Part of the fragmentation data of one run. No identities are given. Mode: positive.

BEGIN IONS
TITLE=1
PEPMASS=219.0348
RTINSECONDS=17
84.085 90
101.013 413
113.012 146
119.023 682
120.024 116
129.007 621
131.023 326
137.033 237
143.023 263
147.018 999
149.016 134
149.032 132
161.034 257
173.033 86
END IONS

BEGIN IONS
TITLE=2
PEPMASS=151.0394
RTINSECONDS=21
68.987 262
82.018 103
86.997 912
88.994 97
96.992 136
100.028 190
105.007 999
106.008 85
107.005 79
110.012 188
118.038 142
123.018 460
128.023 444
146.033 231
END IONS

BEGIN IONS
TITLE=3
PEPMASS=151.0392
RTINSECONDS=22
68.987 210
82.019 105
86.997 844
88.994 124
96.993 106
100.029 214
105.007 999
106.008 103
107.004 110
110.012 160
118.038 123
123.018 464
128.023 399
146.033 223
END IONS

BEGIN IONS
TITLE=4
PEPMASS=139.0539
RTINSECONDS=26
66.038 60
82.044 99
92.028 67
93.049 999
94.045 106
95.065 155
97.044 67
98.981 73
110.038 601
119.039 503
120.041 94
121.045 468
137.049 897
139.054 163
END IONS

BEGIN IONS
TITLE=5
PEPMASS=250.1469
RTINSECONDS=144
84.086 41
137.062 239
144.082 37
168.082 50
174.988 75
198.936 77
200.948 78
201.012 39
203.940 69
216.945 213
219.019 37
234.955 999
235.957 53
250.145 36
END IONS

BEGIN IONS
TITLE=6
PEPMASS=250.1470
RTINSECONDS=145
84.964 38
137.063 141
156.980 46
162.934 45
168.088 41
174.988 44
187.093 47
198.935 83
200.953 72
203.942 79
212.943 42
216.945 162
234.955 999
235.958 58
END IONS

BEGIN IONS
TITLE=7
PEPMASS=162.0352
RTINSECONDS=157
89.042 349
106.070 62
107.052 128
116.053 999
117.060 132
119.022 103
128.028 176
133.056 83
134.063 367
144.048 677
145.054 183
146.063 106
148.011 70
148.042 91
END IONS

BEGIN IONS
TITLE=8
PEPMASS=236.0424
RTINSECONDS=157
116.054 93
134.063 100
144.048 137
148.042 50
162.059 999
163.061 104
174.028 46
190.022 54
192.036 72
198.932 48
202.021 82
210.047 172
220.032 111
228.059 125
END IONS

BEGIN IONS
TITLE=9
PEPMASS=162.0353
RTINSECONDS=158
89.043 408
106.069 82
107.053 100
116.053 999
117.059 190
119.024 97
128.027 122
133.057 89
134.064 364
143.039 65
144.048 809
145.055 195
146.063 80
148.043 110
END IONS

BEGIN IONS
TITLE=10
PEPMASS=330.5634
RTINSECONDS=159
144.048 46
162.059 999
163.062 104
190.053 49
202.021 60
210.047 96
220.031 91
228.057 65
238.042 140
254.037 93
256.052 172
264.021 167
282.031 436
300.040 72
END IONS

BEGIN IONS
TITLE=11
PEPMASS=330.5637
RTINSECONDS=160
162.059 999
163.062 102
190.053 52
202.021 62
210.047 78
220.031 81
228.057 70
238.042 147
246.010 59
254.036 72
256.052 152
264.021 163
282.032 420
300.042 72
END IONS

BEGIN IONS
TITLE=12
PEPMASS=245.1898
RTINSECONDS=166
84.084 110
86.101 540
116.054 98
134.063 106
144.046 155
162.059 999
192.034 142
202.022 161
208.032 97
210.047 260
220.032 236
228.058 259
236.028 140
238.042 291
END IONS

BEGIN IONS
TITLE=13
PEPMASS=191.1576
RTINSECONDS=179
103.060 25
104.055 30
107.053 35
116.061 24
118.068 46
121.969 26
128.053 419
129.051 60
132.048 89
146.064 743
147.069 80
149.111 188
150.117 45
191.158 999
END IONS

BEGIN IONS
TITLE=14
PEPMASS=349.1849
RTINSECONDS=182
86.100 50
129.105 49
146.064 59
151.042 54
170.083 49
214.072 50
238.038 46
266.037 106
284.019 106
286.111 58
302.029 100
329.117 93
330.024 71
349.185 999
END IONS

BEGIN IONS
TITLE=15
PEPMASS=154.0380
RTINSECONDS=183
56.970 53
91.062 54
102.050 134
104.053 146
105.049 63
117.061 151
128.053 840
129.060 999
130.068 310
132.048 380
133.051 80
144.050 89
145.058 155
146.064 584
END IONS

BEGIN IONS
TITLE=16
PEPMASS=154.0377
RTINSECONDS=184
102.051 102
104.054 106
116.052 40
118.069 43
128.053 742
129.061 999
130.068 324
132.048 434
133.056 50
134.029 51
144.049 99
145.055 77
146.063 488
147.065 41
END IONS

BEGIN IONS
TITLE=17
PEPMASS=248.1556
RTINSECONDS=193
84.086 134
91.058 99
103.058 96
107.053 168
112.116 287
113.075 118
120.061 74
131.053 124
155.122 734
182.075 84
197.097 71
210.071 189
225.094 999
226.098 190
END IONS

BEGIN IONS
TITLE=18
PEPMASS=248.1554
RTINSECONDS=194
84.086 201
91.058 119
104.066 74
107.053 123
112.116 272
113.075 120
120.061 116
131.052 103
155.121 624
210.070 147
223.031 102
225.094 999
226.099 91
241.042 89
END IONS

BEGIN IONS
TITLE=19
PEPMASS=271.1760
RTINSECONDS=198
84.085 184
107.052 999
112.116 353
113.075 127
121.068 125
129.140 107
135.049 199
150.071 631
151.076 104
155.122 569
163.080 185
165.094 159
191.075 319
206.120 130
END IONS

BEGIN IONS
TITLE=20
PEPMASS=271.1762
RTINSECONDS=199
84.085 166
107.053 999
112.116 279
113.075 76
121.069 68
129.142 66
135.047 106
149.061 50
150.072 410
155.121 356
163.080 182
165.095 189
191.074 344
206.122 88
END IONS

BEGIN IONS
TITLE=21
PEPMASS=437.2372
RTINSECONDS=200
86.101 35
129.106 51
130.071 30
136.075 40
140.006 29
228.021 78
246.034 37
256.140 36
269.106 64
287.118 151
305.128 138
368.890 70
378.874 45
437.238 999
END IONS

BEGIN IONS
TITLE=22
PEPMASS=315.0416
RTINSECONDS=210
103.058 214
104.062 60
120.084 999
121.088 116
145.028 86
149.064 113
177.058 161
243.057 77
245.138 397
269.036 79
272.020 87
287.048 270
294.920 62
295.115 77
END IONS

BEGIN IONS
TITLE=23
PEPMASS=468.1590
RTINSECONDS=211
110.073 29
129.104 26
137.066 38
206.121 109
236.132 85
250.145 28
385.172 32
425.966 29
443.968 165
444.969 34
445.965 30
455.260 40
461.977 40
468.159 999
END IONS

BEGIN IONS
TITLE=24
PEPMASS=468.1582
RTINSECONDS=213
136.079 32
137.061 45
177.058 26
206.120 202
236.130 109
250.148 49
294.221 29
307.212 29
352.076 25
425.949 24
443.969 146
444.970 36
455.255 103
468.159 999
END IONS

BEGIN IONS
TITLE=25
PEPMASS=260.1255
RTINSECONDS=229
107.092 73
110.075 56
131.004 69
198.933 82
216.943 145
230.932 50
234.955 999
235.956 107
236.946 93
248.948 61
252.964 307
254.957 71
END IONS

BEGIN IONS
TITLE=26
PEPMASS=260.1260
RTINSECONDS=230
131.005 82
162.113 67
172.042 55
193.051 70
198.933 203
199.993 105
216.946 196
234.955 999
235.947 132
236.953 197
248.945 160
252.965 217
253.961 72
254.960 133
END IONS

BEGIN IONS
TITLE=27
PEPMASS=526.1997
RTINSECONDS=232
86.100 23
110.075 20
120.086 19
180.107 26
200.096 17
218.106 90
228.091 23
331.192 31
352.076 33
410.126 16
468.161 20
523.260 23
524.194 27
526.200 999
END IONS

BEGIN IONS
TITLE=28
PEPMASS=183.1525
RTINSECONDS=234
72.085 999
104.961 47
113.970 39
131.977 36
150.958 41
156.010 53
156.978 36
158.973 46
174.989 243
176.982 128
END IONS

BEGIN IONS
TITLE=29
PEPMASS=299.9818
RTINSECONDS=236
177.015 448
189.967 177
193.977 325
203.030 74
207.977 350
225.988 679
226.990 50
235.003 987
236.006 132
237.000 79
243.998 999
245.001 82
262.007 56
281.008 235
END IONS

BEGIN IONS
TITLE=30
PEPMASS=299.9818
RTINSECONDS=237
177.015 455
189.967 167
193.977 310
203.030 57
207.978 415
225.988 693
226.991 76
235.003 945
236.007 141
236.999 79
243.999 999
245.001 85
262.009 67
281.009 207
END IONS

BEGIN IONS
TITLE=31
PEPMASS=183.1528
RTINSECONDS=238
72.086 999
97.973 40
100.080 33
116.977 49
138.966 61
140.961 41
156.010 29
156.982 47
158.972 55
174.989 138
175.987 29
176.985 108
END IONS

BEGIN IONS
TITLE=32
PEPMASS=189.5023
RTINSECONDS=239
56.972 198
57.995 119
125.009 249
135.004 108
145.990 117
146.007 102
154.991 153
163.997 810
164.020 724
173.001 999
174.001 104
176.010 178
177.015 981
178.020 196
END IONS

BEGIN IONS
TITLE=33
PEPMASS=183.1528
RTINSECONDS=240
72.086 999
73.090 43
97.974 89
113.966 40
116.977 42
140.960 47
156.008 52
156.976 100
158.974 63
174.987 264
176.983 150
END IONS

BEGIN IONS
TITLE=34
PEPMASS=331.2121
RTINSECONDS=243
119.088 43
121.106 54
130.069 62
145.108 50
159.121 58
225.989 45
235.000 62
242.217 43
243.998 55
255.115 82
257.111 42
259.123 42
329.193 119
331.211 999
END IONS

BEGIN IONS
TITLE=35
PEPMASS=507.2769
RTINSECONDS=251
110.075 52
120.085 56
185.138 61
203.144 62
221.157 154
229.161 56
382.260 306
383.263 68
435.258 446
436.263 108
473.208 80
499.260 65
505.323 82
507.276 999
END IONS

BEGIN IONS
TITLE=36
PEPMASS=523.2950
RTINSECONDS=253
70.070 144
120.085 317
121.090 55
166.090 59
183.153 41
233.167 199
234.169 52
263.142 999
264.146 222
395.485 39
451.494 38
481.239 39
521.264 41
521.294 46
END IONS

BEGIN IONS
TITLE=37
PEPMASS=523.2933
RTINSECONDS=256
70.070 106
86.101 120
120.085 248
148.007 60
166.091 99
233.167 165
261.161 60
263.141 999
264.145 153
395.486 65
442.485 50
500.218 65
521.255 60
521.316 67
END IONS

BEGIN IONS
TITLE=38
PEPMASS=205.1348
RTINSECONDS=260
91.059 121
103.059 69
107.053 164
131.049 69
150.038 143
155.033 145
159.042 118
164.035 999
171.043 69
173.040 362
174.987 209
182.044 266
184.971 76
197.015 116
END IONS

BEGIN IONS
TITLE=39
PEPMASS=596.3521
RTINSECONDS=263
337.255 30
343.168 471
344.175 999
345.180 386
346.183 52
462.270 67
463.273 23
468.252 191
469.258 183
470.266 314
471.270 71
593.335 298
594.338 158
596.353 63
END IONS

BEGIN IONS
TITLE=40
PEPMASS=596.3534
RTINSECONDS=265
337.255 101
343.168 476
344.175 999
345.179 374
346.183 53
462.270 191
463.272 62
468.251 204
469.257 190
470.266 294
471.270 63
593.334 309
594.337 165
596.354 60
END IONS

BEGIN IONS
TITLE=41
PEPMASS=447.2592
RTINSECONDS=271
95.090 104
110.075 56
134.029 56
137.065 76
140.107 51
159.119 51
253.197 92
293.213 70
301.158 47
375.239 880
376.244 158
377.246 50
445.259 93
447.260 999
END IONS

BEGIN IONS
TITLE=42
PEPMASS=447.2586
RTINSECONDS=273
110.074 62
124.080 85
134.029 64
145.104 50
156.080 53
223.140 62
253.195 51
287.204 44
317.194 41
351.187 38
375.237 948
376.243 157
445.263 78
447.259 999
END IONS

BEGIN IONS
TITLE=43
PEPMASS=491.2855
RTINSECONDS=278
159.121 34
233.166 41
333.175 39
349.171 37
351.189 157
367.178 43
369.197 264
370.204 45
387.207 59
419.263 844
420.266 153
421.274 49
489.322 134
491.284 999
END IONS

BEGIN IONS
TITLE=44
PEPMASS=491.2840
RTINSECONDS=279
229.079 50
247.088 55
351.189 99
367.132 151
368.142 43
369.197 106
387.196 64
405.195 50
419.264 817
420.267 162
421.270 48
469.214 44
489.320 81
491.284 999
END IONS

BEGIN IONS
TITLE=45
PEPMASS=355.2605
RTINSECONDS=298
105.075 144
133.105 95
135.122 87
145.104 104
147.120 188
159.121 148
184.210 118
200.204 999
202.222 197
213.169 146
247.173 101
353.238 138
355.259 380
END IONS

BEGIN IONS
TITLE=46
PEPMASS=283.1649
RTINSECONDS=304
105.074 226
119.089 164
133.106 152
157.105 142
159.121 251
187.111 177
197.112 218
200.118 173
206.119 493
215.123 689
224.128 999
233.133 299
269.110 170
271.125 174
END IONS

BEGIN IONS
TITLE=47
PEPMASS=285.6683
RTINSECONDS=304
95.090 104
105.074 137
159.121 202
161.137 124
187.111 112
196.113 117
197.111 174
200.117 215
206.118 485
215.123 758
224.129 999
233.134 392
269.109 115
271.125 125
END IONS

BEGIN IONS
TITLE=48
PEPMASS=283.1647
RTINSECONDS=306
95.090 174
105.074 249
145.105 142
157.104 128
159.120 263
161.136 129
187.109 171
196.114 182
200.118 180
206.118 484
215.124 570
224.128 999
233.133 194
269.110 146
END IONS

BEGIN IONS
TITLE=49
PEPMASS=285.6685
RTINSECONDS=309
95.090 97
105.075 126
145.105 106
159.121 141
196.097 154
197.113 107
200.117 158
203.106 117
205.103 111
206.118 303
215.123 628
224.129 999
233.134 304
269.109 114
END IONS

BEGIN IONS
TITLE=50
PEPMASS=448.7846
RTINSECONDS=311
133.105 63
135.121 58
147.120 78
159.121 110
161.136 77
173.135 60
355.266 245
356.268 98
373.276 58
429.233 252
430.235 95
446.279 106
446.782 56
447.243 999
END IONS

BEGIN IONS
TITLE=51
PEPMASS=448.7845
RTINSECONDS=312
121.106 59
145.104 75
147.120 74
159.121 116
337.255 55
355.266 240
356.269 74
373.277 62
411.222 82
429.234 320
430.236 69
446.284 87
446.782 61
447.244 999
END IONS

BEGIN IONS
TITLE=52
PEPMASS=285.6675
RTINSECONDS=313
95.089 119
145.105 87
159.121 153
161.138 86
196.099 125
197.111 89
200.117 108
203.104 104
206.118 343
215.123 716
224.128 999
233.133 292
269.110 108
271.123 91
END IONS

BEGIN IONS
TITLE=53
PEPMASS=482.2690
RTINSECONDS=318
86.101 55
158.100 135
169.138 59
176.111 334
177.116 52
188.148 100
245.167 57
289.194 306
290.194 56
317.182 191
335.192 999
336.196 202
353.202 821
354.205 150
END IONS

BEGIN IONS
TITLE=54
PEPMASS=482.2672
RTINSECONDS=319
86.101 52
158.100 88
176.111 229
177.117 57
188.146 88
241.157 63
245.169 67
289.194 246
290.199 74
317.182 153
335.193 999
336.195 173
353.203 792
354.206 117
END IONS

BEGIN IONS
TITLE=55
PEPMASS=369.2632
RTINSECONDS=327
81.075 45
119.091 55
133.104 64
135.121 40
143.088 42
147.121 59
159.120 98
161.137 42
171.119 43
185.137 50
227.184 47
355.267 229
367.243 55
369.263 999
END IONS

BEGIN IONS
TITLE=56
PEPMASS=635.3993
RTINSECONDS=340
534.224 6
536.237 39
537.239 10
554.244 7
563.300 7
563.378 211
564.383 60
565.381 12
635.399 999
END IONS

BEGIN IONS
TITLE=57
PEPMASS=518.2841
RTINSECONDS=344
413.239 410
429.230 145
431.248 703
432.254 148
447.244 426
448.247 138
449.258 999
450.260 242
465.253 606
466.254 133
467.270 788
468.276 215
495.264 240
515.341 119
END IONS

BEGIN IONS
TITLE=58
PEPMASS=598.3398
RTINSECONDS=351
126.026 74
146.064 150
162.059 999
163.062 126
190.053 510
208.064 805
209.067 60
227.144 60
337.255 204
338.258 50
355.266 565
356.270 205
462.271 435
463.275 103
END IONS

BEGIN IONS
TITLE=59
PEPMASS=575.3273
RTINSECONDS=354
124.116 70
158.100 144
172.118 147
206.105 104
229.161 109
271.183 999
272.183 204
299.180 608
300.182 151
319.186 252
320.193 77
347.181 180
412.255 85
507.295 67
END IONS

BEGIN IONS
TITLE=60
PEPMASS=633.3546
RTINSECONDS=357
85.034 112
91.059 49
122.030 75
123.123 43
130.087 79
131.089 50
144.107 70
157.053 42
411.249 99
536.236 453
537.234 127
538.242 50
563.378 182
633.355 999
END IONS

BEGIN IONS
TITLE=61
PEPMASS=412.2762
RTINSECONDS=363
81.075 113
95.090 140
107.090 196
121.105 111
133.105 146
135.120 180
147.121 194
149.136 159
161.137 200
247.173 118
261.187 130
357.282 999
358.284 303
395.229 148
END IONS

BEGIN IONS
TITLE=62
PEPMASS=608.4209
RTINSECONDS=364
339.269 39
357.281 999
358.285 299
359.285 44
403.271 41
412.273 42
413.237 38
431.248 182
432.251 46
447.242 113
449.259 485
450.263 110
467.270 209
468.274 69
END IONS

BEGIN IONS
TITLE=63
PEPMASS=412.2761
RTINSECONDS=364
95.089 121
109.105 126
121.104 100
133.104 132
135.121 152
147.120 177
149.137 206
161.136 219
195.142 112
215.184 200
247.171 168
261.185 135
357.283 999
358.284 241
END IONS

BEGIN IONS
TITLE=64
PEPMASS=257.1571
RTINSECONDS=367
93.074 390
95.090 376
105.074 391
107.090 616
109.106 330
137.060 372
143.058 313
150.067 361
170.082 710
177.090 378
184.097 346
197.105 358
225.137 999
234.141 292
END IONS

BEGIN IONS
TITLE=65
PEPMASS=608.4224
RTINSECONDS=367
215.183 71
357.282 999
358.284 298
403.262 70
413.244 137
431.245 190
432.255 73
447.242 126
449.260 536
450.261 133
465.253 81
467.270 244
551.228 68
605.335 116
END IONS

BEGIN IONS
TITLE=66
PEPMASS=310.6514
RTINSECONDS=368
107.089 108
159.121 107
199.152 141
202.019 136
204.040 135
220.032 215
222.047 244
230.013 146
238.041 547
240.057 259
248.027 372
266.036 999
267.038 120
284.047 163
END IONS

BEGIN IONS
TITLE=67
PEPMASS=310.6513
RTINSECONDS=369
107.089 115
159.119 130
202.020 179
204.038 134
213.169 126
220.031 273
222.046 257
230.016 207
238.040 401
240.057 317
248.027 485
266.036 999
267.039 145
284.046 115
END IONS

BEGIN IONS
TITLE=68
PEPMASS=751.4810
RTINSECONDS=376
131.075 6
679.461 60
680.460 21
681.476 6
751.482 999
END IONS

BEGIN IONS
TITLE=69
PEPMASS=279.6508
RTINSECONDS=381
86.102 180
104.111 544
112.995 195
125.003 262
131.005 325
136.934 318
149.018 164
154.946 215
162.950 164
180.962 254
184.076 999
198.971 237
216.979 217
228.983 167
END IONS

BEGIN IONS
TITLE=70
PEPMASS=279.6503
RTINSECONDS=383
86.100 162
104.111 611
112.994 316
125.003 150
131.005 330
136.934 194
154.946 287
172.955 203
180.960 181
184.077 999
190.966 177
198.973 371
216.982 274
228.983 123
END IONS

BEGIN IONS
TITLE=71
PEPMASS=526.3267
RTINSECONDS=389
131.076 53
142.029 206
165.094 105
230.122 53
490.312 271
490.815 230
491.307 58
526.325 999
END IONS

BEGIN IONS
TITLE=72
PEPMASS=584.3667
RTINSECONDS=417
103.080 45
131.074 195
548.353 226
548.859 251
549.361 94
559.289 36
584.366 999
END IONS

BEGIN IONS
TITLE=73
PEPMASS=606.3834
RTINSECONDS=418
131.075 117
142.944 42
259.142 45
570.369 354
570.864 155
571.370 58
571.869 72
603.402 99
606.381 999
END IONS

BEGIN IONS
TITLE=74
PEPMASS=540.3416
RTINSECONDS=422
131.075 56
504.334 134
504.834 38
505.339 30
511.341 29
540.340 999
END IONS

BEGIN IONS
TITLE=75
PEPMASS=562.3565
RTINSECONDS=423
121.103 32
131.074 48
149.100 34
526.340 107
526.853 54
533.354 44
559.361 32
562.353 999
END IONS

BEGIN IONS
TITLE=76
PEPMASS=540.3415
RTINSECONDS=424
117.095 25
131.075 22
395.486 33
493.324 22
504.326 67
504.822 42
540.340 999
END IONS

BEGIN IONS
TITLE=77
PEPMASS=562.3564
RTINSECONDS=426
119.088 58
131.074 48
526.340 77
526.846 93
533.361 47
559.344 105
562.354 999
END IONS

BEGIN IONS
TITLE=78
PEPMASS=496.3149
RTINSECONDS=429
155.016 92
447.256 54
467.311 73
496.314 999
END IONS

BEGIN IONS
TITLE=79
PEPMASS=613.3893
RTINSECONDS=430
131.076 84
577.377 301
577.874 206
578.376 87
613.386 999
END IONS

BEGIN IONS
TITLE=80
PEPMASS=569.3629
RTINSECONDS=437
81.036 22
117.097 22
131.076 24
142.942 33
165.094 18
175.135 35
361.180 19
419.236 20
533.350 40
540.337 21
540.871 28
569.362 999
END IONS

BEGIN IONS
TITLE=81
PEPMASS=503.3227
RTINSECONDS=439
132.078 47
467.310 303
467.815 254
468.316 95
501.349 86
503.322 999
END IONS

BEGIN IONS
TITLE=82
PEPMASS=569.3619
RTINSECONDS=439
117.096 48
142.943 29
165.094 28
361.174 19
533.348 41
533.854 27
540.355 45
540.856 39
569.361 999
END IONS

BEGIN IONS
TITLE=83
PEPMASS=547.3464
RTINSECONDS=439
117.094 24
131.074 18
331.209 18
487.277 24
488.293 15
511.337 19
511.839 30
512.339 16
518.346 23
519.344 15
547.348 999
END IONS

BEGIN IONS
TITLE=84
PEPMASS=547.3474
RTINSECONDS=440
184.074 19
317.168 17
375.203 17
487.278 31
505.319 19
511.350 18
511.839 24
518.851 16
523.324 20
545.352 25
547.346 999
END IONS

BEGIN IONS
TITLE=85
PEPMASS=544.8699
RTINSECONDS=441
103.039 587
487.282 859
498.505 531
511.333 636
518.339 999
END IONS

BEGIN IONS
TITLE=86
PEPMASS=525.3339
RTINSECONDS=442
86.101 68
104.110 99
125.003 73
184.078 542
341.311 89
496.346 45
496.841 50
525.333 999
END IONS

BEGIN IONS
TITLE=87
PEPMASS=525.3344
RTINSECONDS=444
104.112 90
175.138 34
184.077 372
341.308 103
525.337 999
END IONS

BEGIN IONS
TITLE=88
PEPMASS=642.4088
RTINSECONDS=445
117.094 44
131.073 67
165.094 132
230.118 35
357.230 64
469.367 191
470.368 35
606.399 202
606.896 78
642.407 999
END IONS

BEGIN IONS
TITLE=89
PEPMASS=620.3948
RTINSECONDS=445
103.079 38
117.099 32
131.073 102
165.097 31
353.200 31
584.384 126
584.887 114
585.395 71
585.882 39
620.393 999
END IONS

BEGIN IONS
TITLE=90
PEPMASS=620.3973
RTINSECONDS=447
103.077 43
117.095 35
131.073 93
353.204 75
584.384 173
584.885 143
591.393 35
617.434 45
620.395 999
END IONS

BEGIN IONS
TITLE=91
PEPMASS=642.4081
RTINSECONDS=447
117.094 52
131.072 100
133.091 37
165.095 74
175.137 67
469.368 162
470.372 44
606.400 106
606.911 77
607.397 56
613.414 49
642.409 999
END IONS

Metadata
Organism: Mus musculus
Instrument: impact
Preparation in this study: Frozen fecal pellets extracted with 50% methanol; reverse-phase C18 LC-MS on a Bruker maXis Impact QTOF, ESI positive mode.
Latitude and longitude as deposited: 32.84 N, 117.26 W
Extract: 50% methanol
Time: day 14 post-infection
Health: Chagas disease (infected)
Material: feces
Treatment: Trypanosoma cruzi infection (CL+Luc)
Infection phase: post
Method: LC-MS C18 positive ESI, maXis Impact
Keywords: Chagas, fecal, Trypanosoma cruzi
